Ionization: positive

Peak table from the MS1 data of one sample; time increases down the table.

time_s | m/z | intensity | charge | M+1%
389 | 405.116 | 4.9e1 | - | -
392 | 141.959 | 3.2e1 | - | -
393 | 509.141 | 2.3e1 | - | -
396 | 186.960 | 3.6e1 | - | -
396 | 141.962 | 3.4e1 | - | -
396 | 271.206 | 3.4e1 | - | -
396 | 769.360 | 2.8e1 | - | -
398 | 315.236 | 4.1e1 | - | -
398 | 800.293 | 2.1e1 | - | -
399 | 301.255 | 2.4e1 | - | -
399 | 549.302 | 5.5e1 | - | -
402 | 115.965 | 2.3e1 | - | -
404 | 159.117 | 2.8e1 | - | -
405 | 186.960 | 3.0e1 | - | -
408 | 285.166 | 2.6e1 | - | -
413 | 113.964 | 5.9e1 | - | -
413 | 130.967 | 5.4e1 | - | -
414 | 141.959 | 3.5e1 | - | -
418 | 415.155 | 6.7e1 | - | -
420 | 128.952 | 5.3e1 | - | -
420 | 186.958 | 3.5e1 | - | -
421 | 599.306 | 8.3e1 | - | -
421 | 130.970 | 4.7e1 | - | -
421 | 141.962 | 4.4e1 | - | -
422 | 557.165 | 6.8e1 | 1 | 45
422 | 519.122 | 2.8e1 | - | -
422 | 519.131 | 2.4e1 | - | -
423 | 186.959 | 2.9e1 | - | -
425 | 714.067 | 7.2e1 | 1 | 52
425 | 110.017 | 2.2e1 | - | -
425 | 430.005 | 3.1e1 | - | -
426 | 111.984 | 2.2e1 | - | -
428 | 712.217 | 5.8e1 | - | -
428 | 266.063 | 8.6e1 | - | -
428 | 681.424 | 6.1e1 | - | -
428 | 559.271 | 2.9e1 | - | -
428 | 696.400 | 2.4e1 | - | -
429 | 374.292 | 6.4e1 | - | -
429 | 708.372 | 6.2e1 | - | -
429 | 469.323 | 2.2e1 | - | -
429 | 159.117 | 6.3e1 | - | -
429 | 295.215 | 3.1e1 | - | -
430 | 171.105 | 3.7e1 | - | -
430 | 1094.522 | 2.8e1 | - | -
430 | 149.095 | 2.1e1 | - | -
430 | 301.071 | 5.9e1 | - | -
430 | 709.382 | 5.8e1 | - | -
430 | 732.342 | 3.1e1 | 1 | 52
430 | 706.380 | 3.0e1 | - | -
430 | 386.161 | 2.2e1 | - | -
431 | 385.152 | 9.4e1 | 1 | 23
431 | 621.435 | 8.2e1 | 1 | 44
431 | 603.422 | 8.0e1 | - | -
431 | 487.342 | 8.0e1 | - | -
431 | 213.148 | 7.0e1 | - | -
431 | 311.224 | 6.5e1 | - | -
431 | 695.403 | 5.9e1 | - | -
431 | 133.103 | 5.2e1 | - | -
431 | 692.365 | 5.0e1 | - | -
431 | 267.069 | 4.6e1 | - | -
431 | 135.116 | 3.7e1 | - | -
431 | 488.339 | 3.0e1 | - | -
431 | 585.411 | 7.0e1 | - | -
431 | 177.127 | 7.0e1 | - | -
431 | 367.186 | 6.0e1 | - | -
431 | 307.088 | 5.9e1 | - | -
431 | 1091.515 | 5.4e1 | 1 | 88
431 | 360.273 | 5.3e1 | - | -
431 | 346.256 | 5.3e1 | - | -
431 | 239.179 | 4.2e1 | - | -
431 | 475.340 | 2.2e1 | - | -
431 | 236.170 | 2.1e1 | - | -
432 | 235.172 | 7.4e1 | - | -
432 | 594.283 | 3.6e1 | 1 | 50
432 | 557.161 | 7.4e1 | 1 | 36
433 | 331.084 | 5.8e1 | - | -
433 | 661.284 | 3.8e1 | 1 | 45
434 | 297.217 | 2.4e1 | - | -
434 | 113.964 | 6.5e1 | - | -
435 | 111.987 | 2.6e1 | - | -
436 | 529.163 | 3.0e1 | - | -
437 | 186.960 | 3.8e1 | - | -
439 | 549.136 | 4.4e1 | 1 | 40
439 | 169.979 | 2.1e1 | - | -
439 | 141.962 | 4.2e1 | - | -
442 | 186.957 | 3.4e1 | - | -
442 | 141.959 | 3.6e1 | - | -
443 | 433.116 | 2.4e1 | - | -
443 | 473.139 | 3.0e1 | - | -
445 | 141.963 | 4.0e1 | - | -
445 | 231.049 | 2.7e1 | - | -
446 | 396.223 | 5.4e1 | - | -
446 | 432.107 | 3.3e1 | - | -
447 | 127.038 | 2.6e1 | - | -
448 | 130.967 | 6.0e1 | - | -
449 | 269.176 | 2.8e1 | - | -
449 | 112.016 | 2.9e1 | - | -
450 | 238.064 | 2.6e1 | - | -
450 | 323.086 | 4.6e1 | - | -
450 | 251.128 | 3.1e1 | - | -
450 | 283.067 | 3.0e1 | - | -
451 | 283.060 | 3.3e1 | - | -
453 | 147.117 | 7.7e1 | - | -
453 | 615.308 | 4.1e1 | - | -
453 | 700.430 | 2.3e1 | - | -
454 | 720.409 | 6.1e1 | - | -
454 | 376.307 | 5.9e1 | - | -
454 | 596.302 | 3.7e1 | - | -
454 | 214.147 | 2.4e1 | - | -
454 | 141.959 | 2.3e1 | - | -
454 | 367.150 | 3.5e1 | - | -
454 | 297.235 | 3.0e1 | - | -
454 | 426.179 | 2.6e1 | - | -
456 | 525.138 | 2.6e1 | - | -
456 | 150.138 | 2.8e1 | - | -
457 | 366.149 | 9.5e1 | - | -
457 | 685.449 | 8.9e1 | 1 | 44
457 | 1098.553 | 5.5e1 | 1 | 62
457 | 1045.650 | 3.8e1 | - | -
457 | 356.059 | 2.2e1 | - | -
457 | 159.118 | 9.1e1 | - | -
457 | 489.357 | 8.4e1 | - | -
457 | 685.457 | 7.5e1 | - | -
457 | 267.068 | 5.1e1 | - | -
457 | 259.206 | 4.5e1 | - | -
457 | 721.407 | 4.0e1 | - | -
457 | 710.397 | 3.2e1 | - | -
457 | 426.166 | 2.7e1 | - | -
457 | 1102.551 | 2.6e1 | - | -
457 | 1047.662 | 2.5e1 | - | -
458 | 712.398 | 8.8e1 | - | -
458 | 607.450 | 7.0e1 | 1 | 48
458 | 625.467 | 6.9e1 | 1 | 38
458 | 713.407 | 6.6e1 | - | -
458 | 135.117 | 5.8e1 | - | -
458 | 369.199 | 5.7e1 | - | -
458 | 1097.553 | 5.0e1 | 1 | 94
458 | 362.288 | 5.0e1 | - | -
458 | 151.112 | 4.4e1 | - | -
458 | 589.448 | 3.8e1 | - | -
458 | 389.161 | 3.8e1 | - | -
458 | 297.240 | 3.0e1 | - | -
458 | 125.096 | 2.6e1 | - | -
458 | 661.490 | 2.4e1 | - | -
458 | 817.343 | 2.1e1 | 1 | 59
458 | 851.537 | 2.4e1 | - | -
459 | 133.102 | 6.7e1 | - | -
459 | 596.306 | 5.0e1 | - | -
459 | 121.100 | 4.7e1 | - | -
459 | 167.144 | 4.7e1 | - | -
459 | 107.085 | 2.5e1 | - | -
459 | 602.327 | 4.4e1 | - | -
461 | 158.964 | 6.0e1 | - | -
461 | 752.313 | 2.2e1 | - | -
462 | 273.080 | 4.7e1 | - | -
462 | 268.080 | 3.2e1 | - | -
463 | 484.245 | 8.6e1 | - | -
463 | 480.235 | 5.3e1 | 1 | 35
463 | 453.271 | 4.8e1 | - | -
463 | 119.085 | 7.9e1 | 1 | 13
463 | 133.103 | 7.9e1 | 1 | 18
463 | 453.262 | 6.6e1 | - | -
463 | 105.069 | 3.7e1 | - | -
463 | 467.264 | 2.6e1 | - | -
464 | 137.133 | 7.2e1 | - | -
464 | 749.301 | 6.6e1 | 1 | 72
464 | 452.224 | 5.8e1 | - | -
464 | 310.093 | 2.6e1 | - | -
464 | 268.076 | 3.2e1 | - | -
464 | 524.259 | 2.4e1 | - | -
467 | 351.216 | 2.4e1 | - | -
468 | 111.985 | 2.3e1 | - | -
475 | 487.235 | 2.8e1 | - | -
476 | 141.960 | 4.4e1 | - | -
476 | 505.273 | 2.1e1 | - | -
478 | 602.350 | 3.5e1 | - | -
478 | 551.317 | 2.9e1 | - | -
478 | 257.226 | 5.8e1 | - | -
479 | 568.327 | 4.7e1 | - | -
479 | 641.240 | 2.2e1 | - | -
479 | 283.245 | 3.6e1 | - | -
480 | 531.297 | 9.4e1 | 1 | 31
480 | 547.288 | 3.5e1 | - | -
480 | 111.981 | 2.2e1 | - | -
480 | 605.284 | 2.7e1 | - | -
480 | 565.295 | 2.7e1 | - | -
480 | 513.284 | 2.5e1 | - | -
480 | 636.235 | 2.5e1 | - | -
480 | 485.294 | 2.3e1 | - | -
481 | 299.236 | 3.3e1 | - | -
481 | 605.293 | 2.2e1 | - | -
487 | 557.166 | 3.4e1 | - | -
490 | 186.959 | 3.7e1 | - | -
491 | 111.983 | 2.3e1 | - | -
492 | 113.965 | 6.3e1 | - | -
495 | 139.988 | 2.4e1 | - | -
495 | 112.015 | 3.7e1 | - | -
497 | 141.961 | 4.7e1 | - | -
500 | 128.952 | 5.3e1 | - | -
501 | 353.226 | 2.5e1 | - | -
501 | 111.986 | 2.1e1 | - | -
507 | 353.233 | 3.8e1 | - | -
511 | 139.989 | 2.1e1 | - | -
513 | 265.104 | 5.9e1 | - | -
514 | 154.988 | 2.3e1 | - | -
517 | 111.985 | 2.3e1 | - | -
519 | 130.968 | 6.4e1 | - | -
520 | 110.018 | 2.5e1 | - | -
521 | 186.959 | 3.9e1 | - | -
522 | 265.105 | 7.7e1 | - | -
522 | 186.956 | 3.5e1 | - | -
524 | 115.966 | 2.1e1 | - | -
526 | 139.986 | 2.3e1 | - | -
526 | 111.986 | 2.3e1 | - | -
530 | 288.293 | 2.9e1 | - | -
536 | 186.961 | 3.4e1 | - | -
536 | 334.235 | 3.4e1 | - | -
538 | 288.291 | 4.1e1 | - | -
540 | 111.983 | 2.4e1 | - | -
543 | 790.387 | 2.4e1 | - | -
543 | 110.016 | 2.2e1 | - | -
547 | 128.952 | 4.6e1 | - | -
548 | 419.224 | 4.9e1 | - | -
549 | 486.101 | 3.9e1 | - | -
549 | 267.122 | 9.2e1 | - | -
549 | 466.222 | 8.9e1 | - | -
549 | 790.381 | 7.7e1 | 1 | 38
549 | 281.104 | 5.2e1 | 1 | 14
549 | 486.095 | 4.7e1 | - | -
550 | 425.136 | 5.4e1 | - | -
550 | 487.101 | 3.4e1 | - | -
551 | 147.065 | 2.5e1 | - | -
552 | 111.985 | 2.5e1 | - | -
557 | 100.509 | 2.5e1 | - | -
557 | 115.967 | 2.1e1 | - | -
557 | 139.988 | 2.1e1 | - | -
558 | 409.164 | 2.4e1 | - | -
558 | 432.234 | 3.1e1 | 1 | 45
560 | 186.959 | 4.2e1 | - | -
564 | 130.966 | 3.9e1 | - | -
566 | 139.992 | 2.8e1 | - | -
567 | 111.983 | 2.1e1 | - | -
567 | 141.961 | 4.5e1 | - | -
572 | 316.284 | 2.2e1 | - | -
572 | 186.963 | 4.0e1 | - | -
574 | 115.966 | 2.5e1 | - | -
575 | 139.988 | 2.7e1 | - | -
577 | 130.969 | 4.1e1 | - | -
577 | 275.203 | 3.6e1 | - | -
577 | 293.209 | 2.6e1 | - | -
578 | 333.208 | 2.3e1 | 1 | 35
582 | 111.981 | 2.2e1 | - | -
583 | 186.960 | 3.1e1 | - | -
585 | 130.966 | 4.1e1 | - | -
585 | 154.988 | 2.6e1 | - | -
586 | 141.958 | 3.8e1 | - | -
586 | 293.212 | 2.5e1 | - | -
586 | 943.491 | 2.4e1 | - | -
587 | 943.699 | 2.5e1 | 1 | 56
588 | 186.961 | 3.6e1 | - | -
588 | 1191.893 | 2.2e1 | - | -
588 | 953.902 | 2.1e1 | - | -
589 | 1179.386 | 3.6e1 | - | -
589 | 1179.129 | 3.2e1 | 2 | 94
590 | 953.498 | 2.7e1 | - | -
590 | 1179.892 | 2.2e1 | - | -
590 | 1191.115 | 2.1e1 | 2 | 145
590 | 953.294 | 2.9e1 | - | -
590 | 1191.383 | 2.8e1 | - | -
590 | 139.989 | 2.6e1 | - | -
590 | 943.905 | 2.3e1 | - | -
591 | 943.709 | 2.3e1 | - | -
593 | 128.952 | 4.7e1 | - | -
596 | 130.970 | 3.2e1 | - | -
601 | 186.956 | 4.2e1 | - | -
601 | 141.958 | 3.5e1 | - | -
601 | 387.190 | 3.3e1 | - | -
606 | 437.190 | 6.2e1 | - | -
607 | 446.252 | 5.9e1 | 1 | 34
609 | 318.300 | 5.9e1 | 1 | 22
610 | 130.968 | 3.9e1 | - | -
612 | 368.151 | 4.3e1 | - | -
612 | 191.180 | 3.3e1 | - | -
612 | 110.018 | 3.2e1 | - | -
613 | 361.312 | 3.4e1 | - | -
613 | 135.117 | 5.3e1 | - | -
613 | 297.243 | 3.6e1 | - | -
615 | 158.964 | 6.5e1 | - | -
616 | 130.966 | 2.7e1 | - | -
616 | 1032.532 | 7.1e1 | 1 | 67
617 | 368.645 | 2.2e1 | - | -
617 | 191.182 | 3.5e1 | - | -
617 | 336.259 | 2.2e1 | - | -
618 | 382.268 | 5.1e1 | - | -
619 | 100.508 | 2.6e1 | - | -
620 | 406.175 | 2.5e1 | - | -
620 | 376.305 | 3.4e1 | - | -
620 | 779.293 | 2.6e1 | - | -
620 | 151.097 | 2.3e1 | - | -
621 | 1045.020 | 3.7e1 | - | -
621 | 734.298 | 2.6e1 | - | -
621 | 735.291 | 2.4e1 | - | -
621 | 1370.778 | 3.6e1 | 1 | 112
621 | 1353.745 | 3.0e1 | 1 | 70
621 | 1408.657 | 2.6e1 | - | -
621 | 358.154 | 2.2e1 | - | -
621 | 572.244 | 2.1e1 | - | -
622 | 366.145 | 8.2e1 | 2 | 43
622 | 368.147 | 7.6e1 | 2 | 37
622 | 569.244 | 4.9e1 | 1 | 42
622 | 1406.665 | 4.2e1 | - | -
622 | 1042.515 | 3.7e1 | 2 | 138
622 | 715.333 | 3.6e1 | - | -
622 | 499.326 | 3.4e1 | - | -
622 | 309.203 | 3.0e1 | - | -
622 | 728.284 | 2.7e1 | - | -
622 | 707.824 | 2.5e1 | - | -
622 | 368.142 | 8.1e1 | - | -
622 | 615.316 | 3.6e1 | - | -
622 | 593.251 | 2.8e1 | - | -
622 | 703.341 | 2.8e1 | - | -
622 | 575.269 | 2.7e1 | - | -
622 | 1045.532 | 2.5e1 | - | -
622 | 1382.704 | 2.4e1 | - | -
623 | 706.832 | 6.5e1 | 2 | 77
623 | 673.301 | 4.2e1 | 1 | 51
623 | 355.283 | 3.9e1 | - | -
623 | 405.345 | 3.3e1 | - | -
623 | 479.297 | 2.1e1 | - | -
623 | 633.276 | 3.5e1 | 1 | 32
623 | 697.364 | 3.0e1 | - | -
623 | 615.297 | 2.8e1 | - | -
624 | 733.294 | 5.4e1 | - | -
624 | 568.230 | 2.7e1 | - | -
625 | 1033.533 | 2.3e1 | - | -
626 | 1032.543 | 3.9e1 | - | -
626 | 128.950 | 3.5e1 | - | -
627 | 115.965 | 2.3e1 | - | -
629 | 139.991 | 2.4e1 | - | -
629 | 516.317 | 2.9e1 | - | -
630 | 130.969 | 2.8e1 | - | -
631 | 617.253 | 4.1e1 | - | -
631 | 158.962 | 6.7e1 | - | -
631 | 492.276 | 5.9e1 | - | -
631 | 595.295 | 3.3e1 | 1 | 30
632 | 540.308 | 5.9e1 | 1 | 36
632 | 492.268 | 5.5e1 | - | -
632 | 113.965 | 4.6e1 | - | -
632 | 704.334 | 2.3e1 | - | -
632 | 412.211 | 3.0e1 | - | -
633 | 521.271 | 8.8e1 | - | -
634 | 452.247 | 3.3e1 | - | -
634 | 243.205 | 2.6e1 | - | -
634 | 412.205 | 2.3e1 | - | -
634 | 415.212 | 2.2e1 | - | -
635 | 158.964 | 6.6e1 | - | -
635 | 568.233 | 2.1e1 | - | -
636 | 732.295 | 6.9e1 | - | -
636 | 660.355 | 3.2e1 | - | -
636 | 368.141 | 5.1e1 | - | -
636 | 367.656 | 3.5e1 | - | -
636 | 1043.015 | 2.7e1 | 2 | 185
637 | 706.834 | 5.0e1 | - | -
637 | 633.275 | 4.6e1 | - | -
637 | 262.228 | 4.5e1 | - | -
637 | 593.250 | 3.9e1 | - | -
637 | 141.958 | 2.6e1 | - | -
637 | 673.307 | 7.1e1 | 1 | 34
637 | 243.211 | 5.6e1 | - | -
637 | 569.238 | 3.8e1 | - | -
637 | 715.329 | 3.6e1 | - | -
637 | 735.291 | 2.7e1 | 1 | 65
637 | 1406.658 | 2.6e1 | - | -
637 | 358.159 | 2.3e1 | 2 | 48
638 | 706.825 | 5.5e1 | 2 | 100
638 | 1353.750 | 3.4e1 | - | -
638 | 1370.764 | 3.2e1 | 1 | 94
638 | 1152.632 | 2.3e1 | 1 | 74
638 | 358.150 | 2.3e1 | - | -
638 | 367.145 | 9.5e1 | 2 | 46
638 | 1375.715 | 9.0e1 | 1 | 80
638 | 702.347 | 5.4e1 | - | -
638 | 366.146 | 4.4e1 | - | -
638 | 275.198 | 2.8e1 | - | -
638 | 229.143 | 2.3e1 | - | -
638 | 293.215 | 2.3e1 | - | -
638 | 286.120 | 2.3e1 | - | -
638 | 634.280 | 2.3e1 | - | -
638 | 492.261 | 2.3e1 | - | -
639 | 733.296 | 5.4e1 | - | -
639 | 468.312 | 3.8e1 | - | -
639 | 677.370 | 6.5e1 | 1 | 53
639 | 571.240 | 3.1e1 | - | -
640 | 674.317 | 2.5e1 | - | -
641 | 595.286 | 6.7e1 | 1 | 36
641 | 577.278 | 4.8e1 | - | -
641 | 130.968 | 2.5e1 | - | -
642 | 617.256 | 5.2e1 | - | -
643 | 275.203 | 3.0e1 | - | -
643 | 186.962 | 2.8e1 | - | -
